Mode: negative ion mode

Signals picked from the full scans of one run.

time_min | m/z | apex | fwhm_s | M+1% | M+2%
3.32 | 248.944 | 3.3e1 | 15 | - | -
3.33 | 143.900 | 2.3e1 | 11 | - | -
3.35 | 493.113 | 5.2e2 | 3 | - | -
3.35 | 494.108 | 4.2e2 | 3 | - | -
3.37 | 448.064 | 1.5e3 | 3 | - | -
3.37 | 449.059 | 1.0e3 | 3 | - | -
3.38 | 447.051 | 2.8e3 | 6 | - | -
3.38 | 285.065 | 3.1e2 | 4 | - | -
3.43 | 250.948 | 3.2e1 | 14 | - | -
3.43 | 247.943 | 2.2e1 | 8 | - | -
3.45 | 302.788 | 2.2e1 | 15 | - | -
3.52 | 146.898 | 3.0e1 | 9 | - | -
3.52 | 455.108 | 1.9e1 | 7 | - | -
3.54 | 755.212 | 7.8e2 | 3 | 36 | -
3.55 | 247.940 | 1.6e1 | 8 | - | -
3.59 | 304.789 | 2.0e1 | 10 | - | -
3.60 | 451.225 | 9.1e1 | 5 | - | -
3.69 | 140.902 | 1.9e1 | 72 | - | -
3.72 | 740.224 | 3.9e3 | 4 | 34 | -
3.72 | 841.148 | 7.3e2 | 5 | - | -
3.72 | 885.115 | 3.2e2 | 4 | - | -
3.72 | 838.142 | 2.1e2 | 6 | - | -
3.72 | 945.074 | 6.0e1 | 4 | - | -
3.76 | 248.942 | 3.6e1 | 31 | - | -
3.76 | 137.009 | 2.2e1 | 27 | - | -
3.77 | 422.063 | 1.5e2 | 5 | - | -
3.79 | 305.787 | 2.4e1 | 23 | - | -
3.81 | 250.948 | 3.3e1 | 8 | - | -
3.81 | 306.783 | 2.1e1 | 9 | - | -
3.88 | 144.901 | 2.0e1 | 5 | - | -
3.89 | 477.065 | 1.4e3 | 4 | 25 | 17
3.89 | 509.055 | 1.4e2 | 4 | - | -
4.01 | 307.091 | 1.9e2 | 8 | - | -
4.03 | 146.902 | 3.7e1 | 11 | - | -
4.05 | 156.896 | 5.9e1 | 144 | - | -
4.05 | 246.944 | 2.3e1 | 6 | - | -
4.05 | 308.789 | 2.0e1 | 16 | - | -
4.10 | 551.183 | 3.2e1 | 3 | - | -
4.10 | 144.898 | 2.9e1 | 46 | - | -
4.15 | 246.935 | 2.3e1 | 8 | - | -
